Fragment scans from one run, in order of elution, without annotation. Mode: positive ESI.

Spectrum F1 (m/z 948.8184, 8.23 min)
STRONG, >10% at m/z 210.136, 274.178, 343.193, 349.214, 373.341, 439.215, 456.266, 457.312, 459.186, 464.283, 470.188, 560.247, 753.336, 847.388, 848.351, 930.403, 933.458, 934.559.

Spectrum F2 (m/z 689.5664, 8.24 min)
WEAK, <10% at m/z 469.191, 501.217, 514.176, 573.254, 616.248, 632.259, 658.257.
STRONG, >10% at m/z 470.193, 513.176, 571.256, 572.257, 602.273, 603.277, 614.236, 629.259, 630.263, 631.263, 657.254.

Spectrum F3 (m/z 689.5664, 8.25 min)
WEAK, <10% at m/z 469.183, 515.179, 573.254, 603.275, 614.237, 615.232, 632.264, 659.256.
STRONG, >10% at m/z 513.176, 514.177, 571.255, 572.257, 602.270, 629.260, 630.263, 631.266, 657.254, 658.260.

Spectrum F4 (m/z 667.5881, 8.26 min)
STRONG, >10% at m/z 173.079, 449.263, 451.234, 465.221, 480.247, 481.249, 503.241, 504.249, 521.229, 549.285, 550.290, 565.274, 575.258, 590.253, 593.274, 594.273, 607.291, 635.301.

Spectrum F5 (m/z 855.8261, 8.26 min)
STRONG, >10% at m/z 138.094, 177.094, 184.089, 198.143, 201.160, 210.147, 293.184, 299.211, 336.263, 362.928, 371.160, 396.266, 397.094, 439.229, 440.233, 619.436, 717.258, 811.482.

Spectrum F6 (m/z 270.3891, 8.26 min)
STRONG, >10% at m/z 105.068, 116.100, 125.130, 128.140, 131.000, 141.068, 158.956, 160.871, 169.053, 169.126, 175.143, 219.244, 224.210, 228.231, 230.123, 230.861, 249.734, 259.138.

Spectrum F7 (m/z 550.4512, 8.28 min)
WEAK, <10% at m/z 361.285, 397.267, 398.262, 435.243, 436.237, 470.211, 477.227, 518.240.
STRONG, >10% at m/z 360.287, 396.263, 432.241, 433.243, 434.238, 476.221, 514.243, 515.247, 516.245, 517.245.

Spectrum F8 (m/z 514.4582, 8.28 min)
WEAK, <10% at m/z 150.092, 208.129, 376.785, 386.116, 511.259.
STRONG, >10% at m/z 195.120, 235.132, 360.285, 361.283, 396.263, 397.268, 398.260, 399.263, 432.236, 478.267, 479.270, 480.264, 481.272.

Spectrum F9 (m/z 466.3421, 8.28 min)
STRONG, >10% at m/z 100.084, 122.101, 169.052, 178.062, 182.062, 189.162, 219.137, 338.148, 358.218, 378.202, 394.196, 395.211, 396.193, 414.182, 430.170, 431.170, 432.171, 433.167.

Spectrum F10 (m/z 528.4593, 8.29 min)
STRONG, >10% at m/z 360.287, 361.289, 396.262, 408.349, 424.266, 432.242, 433.242, 434.237, 460.235, 462.235, 468.218, 469.220, 470.211, 471.216, 472.220, 492.260, 496.212, 498.209.

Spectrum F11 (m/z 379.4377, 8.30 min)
STRONG, >10% at m/z 98.976, 166.115, 218.199, 219.217, 223.129, 252.974, 254.213, 269.146, 293.176, 294.203, 297.149, 304.258, 311.189, 317.089, 321.212, 335.789, 336.208, 347.131.

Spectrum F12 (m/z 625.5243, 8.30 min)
STRONG, >10% at m/z 451.211, 465.223, 466.237, 479.237, 492.214, 494.255, 503.249, 505.234, 521.258, 522.237, 538.256, 539.256, 548.231, 565.239, 566.248, 567.251, 581.282, 607.256.

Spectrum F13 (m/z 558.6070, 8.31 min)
STRONG, >10% at m/z 143.094, 220.944, 224.105, 320.215, 376.886, 385.280, 433.267, 435.238, 436.234, 437.233, 441.260, 442.286, 480.272, 517.251, 519.242, 522.255, 555.207, 556.224.

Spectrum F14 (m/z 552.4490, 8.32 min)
WEAK, <10% at m/z 361.293, 470.218, 480.266.
STRONG, >10% at m/z 360.287, 396.265, 397.267, 398.263, 432.240, 433.242, 434.240, 435.241, 478.270, 514.244, 515.247, 516.246, 517.250, 518.245, 550.222.

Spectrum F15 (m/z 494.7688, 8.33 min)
STRONG, >10% at m/z 121.064, 123.117, 145.100, 170.082, 201.990, 235.155, 236.206, 237.728, 288.916, 311.185, 320.194, 325.205, 372.246, 396.268, 425.150, 434.236, 436.282, 454.219.

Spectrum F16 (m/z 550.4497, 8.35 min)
WEAK, <10% at m/z 398.264, 442.285, 479.269.
STRONG, >10% at m/z 360.287, 396.264, 397.269, 432.240, 433.244, 434.241, 468.211, 470.217, 478.268, 480.269, 514.246, 515.250, 516.242, 517.242, 518.233.

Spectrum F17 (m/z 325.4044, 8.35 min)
STRONG, >10% at m/z 165.131, 200.145, 259.943, 263.225, 282.175, 286.302, 299.187, 309.265, 316.112, 323.088, 323.200.

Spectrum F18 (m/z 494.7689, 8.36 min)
STRONG, >10% at m/z 149.094, 158.963, 195.124, 226.949, 258.924, 288.919, 314.053, 372.246, 374.249, 378.290, 396.258, 423.161, 429.259, 436.230, 436.280, 451.345, 461.241, 467.233.

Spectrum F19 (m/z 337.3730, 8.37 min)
STRONG, >10% at m/z 92.995, 99.044, 123.146, 145.102, 235.123, 242.176, 252.189, 278.165, 287.882, 293.181, 297.681, 303.158, 306.158, 311.203, 315.924, 316.682, 335.184, 335.286.

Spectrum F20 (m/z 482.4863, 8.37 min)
STRONG, >10% at m/z 107.045, 131.087, 146.092, 148.097, 185.149, 232.930, 267.107, 313.175, 358.278, 362.316, 422.266, 423.183, 423.314, 430.009, 454.177, 479.305, 480.510, 480.545.

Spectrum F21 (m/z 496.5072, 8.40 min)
WEAK, <10% at m/z 200.069, 230.976, 373.249, 391.309, 426.277, 440.189, 460.113.
STRONG, >10% at m/z 102.089, 162.110, 362.304, 363.307, 390.297, 422.155, 434.257, 436.249, 461.120, 494.291, 494.563.

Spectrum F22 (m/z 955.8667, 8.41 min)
WEAK, <10% at m/z 357.119, 371.259, 407.224, 409.225, 453.255, 454.245, 496.304.
STRONG, >10% at m/z 370.249, 406.226, 408.225, 410.221, 452.251, 488.228, 489.232, 490.226, 491.229, 492.230, 494.570.

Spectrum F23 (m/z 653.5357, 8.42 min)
WEAK, <10% at m/z 489.226, 518.228, 538.254, 576.269, 603.258.
STRONG, >10% at m/z 493.222, 507.200, 517.222, 522.257, 548.278, 549.250, 551.227, 566.250, 567.254, 575.261, 607.288, 635.282, 636.287.

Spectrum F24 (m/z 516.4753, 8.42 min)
WEAK, <10% at m/z 364.310, 399.283, 400.281, 401.281, 445.310, 479.310, 483.283.
STRONG, >10% at m/z 362.304, 363.307, 398.278, 444.306, 480.283, 481.289, 482.283.

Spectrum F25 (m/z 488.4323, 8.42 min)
WEAK, <10% at m/z 280.186, 321.152, 333.663, 335.280, 364.873, 373.251, 374.256, 401.165, 410.223.
STRONG, >10% at m/z 370.248, 371.251, 372.244, 406.225, 407.230, 408.224, 409.226, 452.250, 454.261.

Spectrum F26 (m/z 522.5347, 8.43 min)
WEAK, <10% at m/z 365.315, 402.279, 404.209, 462.297.
STRONG, >10% at m/z 362.304, 363.306, 364.310, 400.276, 444.313, 445.311, 479.310, 480.311, 481.295, 482.284, 483.285, 484.291, 519.258, 520.260.

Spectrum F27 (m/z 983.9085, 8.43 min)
STRONG, >10% at m/z 362.302, 400.275, 407.223, 444.307, 445.310, 480.280, 482.285, 488.230, 489.233, 490.220, 494.563, 516.258, 517.264, 518.259, 519.257, 520.253, 552.211, 553.254.

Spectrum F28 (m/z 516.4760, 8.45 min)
WEAK, <10% at m/z 364.308, 399.282, 400.278, 445.308, 483.287.
STRONG, >10% at m/z 362.304, 363.307, 398.280, 444.307, 480.284, 481.287, 482.282.

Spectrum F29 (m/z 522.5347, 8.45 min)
WEAK, <10% at m/z 404.211, 487.222.
STRONG, >10% at m/z 362.302, 363.306, 364.310, 399.277, 400.280, 401.282, 444.302, 445.311, 454.170, 479.310, 481.290, 482.283, 483.283, 484.289, 519.257, 520.257.

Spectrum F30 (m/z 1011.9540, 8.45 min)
WEAK, <10% at m/z 363.306, 399.284, 400.279, 434.262, 446.312, 481.289, 520.257, 522.316.
STRONG, >10% at m/z 362.303, 398.279, 444.307, 445.311, 480.283, 482.280, 516.260, 517.265, 518.258, 519.262.

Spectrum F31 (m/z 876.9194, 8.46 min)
WEAK, <10% at m/z 225.164, 246.149, 276.892, 283.078, 505.349, 521.328, 525.215.
STRONG, >10% at m/z 246.110, 250.105, 299.193, 378.185, 420.185, 444.309, 505.281, 573.592, 618.369, 619.377, 620.375.

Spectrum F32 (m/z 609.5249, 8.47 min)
STRONG, >10% at m/z 476.221, 477.227, 478.231, 485.231, 486.209, 503.243, 504.247, 515.243, 521.253, 531.239, 532.241, 549.249, 550.257, 551.260, 559.233, 560.235, 591.258, 592.261.

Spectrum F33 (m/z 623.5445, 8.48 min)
STRONG, >10% at m/z 239.088, 478.224, 485.229, 499.206, 503.239, 504.216, 513.228, 515.246, 521.250, 532.243, 549.247, 550.253, 551.261, 552.260, 559.228, 560.232, 606.281, 621.387.

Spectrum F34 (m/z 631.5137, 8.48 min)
STRONG, >10% at m/z 239.087, 297.973, 357.161, 490.262, 529.310, 529.745, 533.244, 537.226, 538.221, 555.241, 556.235, 581.217, 587.268, 588.273, 613.245, 628.396, 628.453, 628.911.

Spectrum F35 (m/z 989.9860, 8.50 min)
WEAK, <10% at m/z 400.276, 434.255, 437.283, 444.307, 481.286, 495.279, 498.308, 519.260.
STRONG, >10% at m/z 398.281, 436.279, 480.284, 482.282, 494.279, 496.303, 497.304, 516.261, 517.264, 518.258.

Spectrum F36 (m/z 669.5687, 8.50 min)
STRONG, >10% at m/z 433.236, 473.229, 484.214, 491.214, 520.286, 529.226, 557.245, 566.276, 575.265, 576.267, 577.265, 582.285, 603.265, 605.273, 631.294, 649.293, 651.284, 667.310.

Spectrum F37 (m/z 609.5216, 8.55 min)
STRONG, >10% at m/z 363.298, 476.218, 477.223, 485.230, 501.228, 503.245, 504.261, 516.239, 519.232, 531.236, 550.253, 559.235, 560.239, 589.245, 591.257, 592.252, 607.253, 607.411.

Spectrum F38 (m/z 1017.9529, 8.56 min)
WEAK, <10% at m/z 402.283, 436.253, 484.287, 522.258.
STRONG, >10% at m/z 398.280, 399.285, 400.278, 401.281, 480.284, 481.286, 482.282, 483.285, 516.261, 517.264, 518.259, 519.262, 520.258, 521.258.

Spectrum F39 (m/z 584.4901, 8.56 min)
WEAK, <10% at m/z 363.305, 401.277, 432.218, 516.140, 519.258, 520.256, 543.255, 546.235.
STRONG, >10% at m/z 362.301, 398.280, 399.285, 400.279, 480.283, 481.287, 482.282, 516.260, 517.262, 518.256.

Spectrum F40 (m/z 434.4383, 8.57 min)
WEAK, <10% at m/z 126.032, 182.060, 183.065, 196.075, 361.237, 382.212, 394.845, 398.279, 400.279, 401.209.
STRONG, >10% at m/z 169.056, 360.234, 380.215, 396.210, 397.212, 398.207, 399.212, 432.187.

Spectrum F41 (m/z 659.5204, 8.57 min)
STRONG, >10% at m/z 214.162, 230.087, 400.271, 406.082, 459.292, 513.191, 514.226, 555.212, 576.260, 577.188, 578.272, 584.217, 599.227, 600.229, 602.231, 619.258, 627.224, 629.241.

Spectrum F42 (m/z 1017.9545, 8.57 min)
WEAK, <10% at m/z 436.251, 484.287, 522.261, 524.272.
STRONG, >10% at m/z 398.280, 399.283, 400.278, 401.282, 480.284, 481.287, 482.282, 483.284, 516.261, 517.264, 518.258, 519.262, 520.257, 521.260.

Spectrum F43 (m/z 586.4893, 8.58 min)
WEAK, <10% at m/z 362.302, 363.317, 363.427, 520.258, 566.757, 584.177, 584.875.
STRONG, >10% at m/z 398.281, 399.286, 400.278, 401.279, 480.282, 481.283, 482.279, 516.260, 517.263, 518.260, 519.262.

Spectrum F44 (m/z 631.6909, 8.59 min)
STRONG, >10% at m/z 126.087, 192.136, 194.077, 220.164, 226.951, 276.194, 292.186, 317.268, 361.259, 362.268, 362.922, 376.238, 401.275, 460.338, 461.342, 496.298, 503.306, 532.339.

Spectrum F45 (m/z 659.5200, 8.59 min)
STRONG, >10% at m/z 219.102, 331.116, 362.306, 398.288, 399.283, 419.254, 423.240, 486.792, 493.293, 517.261, 518.262, 522.228, 544.269, 555.229, 599.223, 600.290, 627.231, 657.722.

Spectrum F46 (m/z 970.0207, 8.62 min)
WEAK, <10% at m/z 437.285, 498.308.
STRONG, >10% at m/z 436.281, 496.304, 497.306.

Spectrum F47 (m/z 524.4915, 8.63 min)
WEAK, <10% at m/z 282.326, 358.663, 402.252, 416.209, 426.292, 428.272, 444.273, 450.102, 454.270, 464.248, 486.209, 489.301, 521.256, 521.842.
STRONG, >10% at m/z 401.279, 483.282, 488.296, 522.596.

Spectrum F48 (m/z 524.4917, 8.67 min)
WEAK, <10% at m/z 184.094, 396.269, 424.259, 460.232.
STRONG, >10% at m/z 171.085, 401.278, 402.280, 406.296, 407.292, 428.276, 432.242, 468.221, 483.289, 484.293, 488.297, 489.299, 522.260, 522.594.

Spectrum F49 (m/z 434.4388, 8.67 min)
STRONG, >10% at m/z 126.038, 168.046, 182.057, 210.096, 302.193, 344.240, 360.233, 362.234, 380.216, 381.228, 382.213, 396.210, 397.215, 398.208, 398.283, 399.211, 415.315, 432.186.

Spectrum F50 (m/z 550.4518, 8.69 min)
WEAK, <10% at m/z 399.264, 436.238, 468.221, 478.267, 517.245, 518.238.
STRONG, >10% at m/z 396.264, 397.267, 398.261, 432.242, 433.244, 434.238, 435.242, 514.245, 515.248, 516.242.

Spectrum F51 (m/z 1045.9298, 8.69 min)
STRONG, >10% at m/z 398.279, 432.241, 434.239, 480.283, 481.286, 482.281, 514.244, 515.248, 516.257, 517.260, 518.258, 519.259, 520.256, 550.221, 551.225, 552.219, 553.221, 554.216.

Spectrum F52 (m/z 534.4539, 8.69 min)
STRONG, >10% at m/z 398.261, 399.266, 434.238, 435.244, 436.239, 462.225, 463.238, 471.222, 472.212, 473.211, 474.214, 495.267, 496.251, 499.217, 500.210, 502.210, 531.241, 532.234.

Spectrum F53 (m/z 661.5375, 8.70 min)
STRONG, >10% at m/z 54.983, 288.115, 301.075, 312.249, 362.300, 385.283, 398.285, 418.269, 440.202, 480.281, 505.239, 522.246, 573.263, 579.286, 608.343, 632.729, 643.480, 653.768.

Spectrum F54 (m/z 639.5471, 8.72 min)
WEAK, <10% at m/z 424.220, 487.216, 515.203, 533.219, 533.256, 534.266, 547.229, 551.266, 563.250, 590.245, 623.272.
STRONG, >10% at m/z 475.211, 505.221, 561.249, 562.253, 589.244, 621.271, 622.272.

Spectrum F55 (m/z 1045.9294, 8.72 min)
STRONG, >10% at m/z 398.281, 400.279, 432.241, 434.241, 480.285, 481.288, 482.281, 514.244, 515.247, 516.257, 517.260, 518.257, 519.258, 550.221, 551.223, 552.218, 553.223, 554.216.

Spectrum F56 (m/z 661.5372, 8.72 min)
STRONG, >10% at m/z 130.161, 215.138, 379.103, 388.846, 390.874, 400.277, 406.234, 422.242, 470.516, 494.324, 495.240, 498.229, 515.213, 574.265, 601.246, 627.276, 644.258, 659.282.

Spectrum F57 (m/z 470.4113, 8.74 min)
STRONG, >10% at m/z 168.044, 169.054, 183.065, 210.092, 257.226, 350.303, 394.194, 395.198, 396.196, 397.199, 430.174, 431.174, 432.168, 432.309, 433.168, 434.241, 467.538, 468.149.

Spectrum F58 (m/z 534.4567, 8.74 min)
STRONG, >10% at m/z 397.268, 398.264, 434.238, 435.245, 436.234, 437.242, 462.233, 463.236, 464.233, 470.213, 471.221, 472.214, 473.217, 474.213, 500.209, 502.213, 531.238, 532.235.

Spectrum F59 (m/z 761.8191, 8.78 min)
STRONG, >10% at m/z 208.073, 226.956, 226.983, 263.125, 359.145, 374.125, 466.549, 489.117, 492.889, 515.064, 516.252, 551.263, 552.217, 618.367, 642.698, 648.391, 690.303, 692.157.

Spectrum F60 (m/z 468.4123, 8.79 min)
STRONG, >10% at m/z 182.060, 196.081, 224.105, 242.283, 349.192, 378.200, 391.200, 394.190, 395.198, 396.189, 414.177, 430.171, 432.170, 432.249, 432.300, 466.148, 466.317, 466.532.

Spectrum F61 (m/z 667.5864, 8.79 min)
STRONG, >10% at m/z 146.120, 410.303, 420.235, 462.201, 474.213, 492.215, 518.223, 562.247, 575.258, 576.261, 577.275, 581.288, 595.296, 604.253, 621.253, 649.299, 664.327, 665.390.

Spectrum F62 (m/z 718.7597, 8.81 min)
STRONG, >10% at m/z 170.110, 264.117, 309.166, 325.148, 373.246, 419.248, 420.243, 438.263, 500.347, 521.319, 546.354, 563.313, 576.326, 618.369, 619.372, 620.386, 643.271, 644.277.

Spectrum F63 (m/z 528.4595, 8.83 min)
STRONG, >10% at m/z 396.263, 397.263, 398.263, 424.263, 432.241, 433.245, 434.238, 460.238, 462.235, 468.218, 469.217, 470.213, 471.223, 492.262, 493.271, 494.262, 496.210, 498.211.

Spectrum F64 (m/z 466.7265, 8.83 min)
STRONG, >10% at m/z 157.107, 169.053, 182.063, 193.056, 194.128, 242.282, 264.156, 290.173, 312.145, 394.199, 395.196, 396.191, 430.173, 431.174, 432.307, 433.184, 463.769, 464.210.

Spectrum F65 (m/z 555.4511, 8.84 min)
WEAK, <10% at m/z 397.267, 437.239, 438.244.
STRONG, >10% at m/z 360.286, 396.266, 398.262, 432.239, 433.246, 434.239, 435.241, 436.239, 514.245, 515.254, 516.243, 517.244, 518.242, 552.219, 553.222.

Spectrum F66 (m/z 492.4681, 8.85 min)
STRONG, >10% at m/z 162.112, 362.304, 363.298, 384.270, 390.290, 398.280, 399.284, 400.279, 426.276, 427.274, 432.244, 434.258, 435.263, 436.255, 458.303, 462.251, 463.251, 464.254.

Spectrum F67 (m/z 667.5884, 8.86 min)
WEAK, <10% at m/z 475.206.
STRONG, >10% at m/z 474.208, 489.229, 502.237, 503.238, 548.277, 549.276, 559.268, 575.267, 576.271, 577.271, 585.245, 603.260, 604.269, 631.293, 632.302, 649.302, 650.303.

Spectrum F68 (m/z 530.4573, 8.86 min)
STRONG, >10% at m/z 162.109, 396.266, 424.260, 426.259, 432.244, 433.246, 434.239, 460.238, 462.235, 468.218, 469.221, 470.217, 471.217, 472.211, 496.214, 498.210, 499.219, 528.240.

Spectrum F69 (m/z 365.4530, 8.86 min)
STRONG, >10% at m/z 147.116, 158.109, 173.140, 199.147, 222.767, 226.954, 230.082, 249.810, 252.870, 257.808, 259.276, 294.221, 304.268, 319.304, 321.306, 345.111, 363.256.

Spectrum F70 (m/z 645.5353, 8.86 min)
STRONG, >10% at m/z 118.120, 160.110, 291.204, 301.210, 361.230, 441.215, 483.235, 506.230, 511.241, 533.243, 537.225, 538.226, 572.233, 573.239, 581.215, 582.214, 601.294, 627.257.

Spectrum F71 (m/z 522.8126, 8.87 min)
STRONG, >10% at m/z 144.105, 264.088, 270.315, 362.304, 363.306, 399.283, 400.278, 401.286, 402.290, 437.257, 438.253, 482.283, 483.287, 484.290, 514.275, 519.256, 520.261, 521.261.

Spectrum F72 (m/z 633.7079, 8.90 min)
STRONG, >10% at m/z 179.127, 192.133, 194.076, 195.084, 220.166, 290.205, 295.191, 313.205, 317.267, 318.198, 349.254, 361.258, 362.260, 376.242, 390.263, 531.339, 532.351, 551.430.

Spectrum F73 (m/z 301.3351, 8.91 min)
WEAK, <10% at m/z 124.119, 140.943, 142.167, 168.015, 237.183, 242.244, 279.760.
STRONG, >10% at m/z 98.102, 103.072, 220.217, 239.232, 240.239, 257.243, 258.252, 259.249, 275.259, 276.261, 282.275.

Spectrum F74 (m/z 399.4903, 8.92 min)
STRONG, >10% at m/z 118.978, 146.121, 147.111, 160.992, 164.975, 173.092, 175.090, 191.105, 229.158, 249.061, 259.154, 298.162, 299.183, 315.167, 338.304, 366.295, 367.300, 381.309.

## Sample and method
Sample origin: Cyanobacteria
MS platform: maXis
Study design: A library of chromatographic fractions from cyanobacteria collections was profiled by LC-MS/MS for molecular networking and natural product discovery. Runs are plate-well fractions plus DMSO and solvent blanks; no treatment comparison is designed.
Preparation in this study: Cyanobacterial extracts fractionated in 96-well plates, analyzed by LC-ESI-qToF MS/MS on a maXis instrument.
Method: LC-ESI-qToF MS/MS, maXis
Dataset: Cyanobacteria
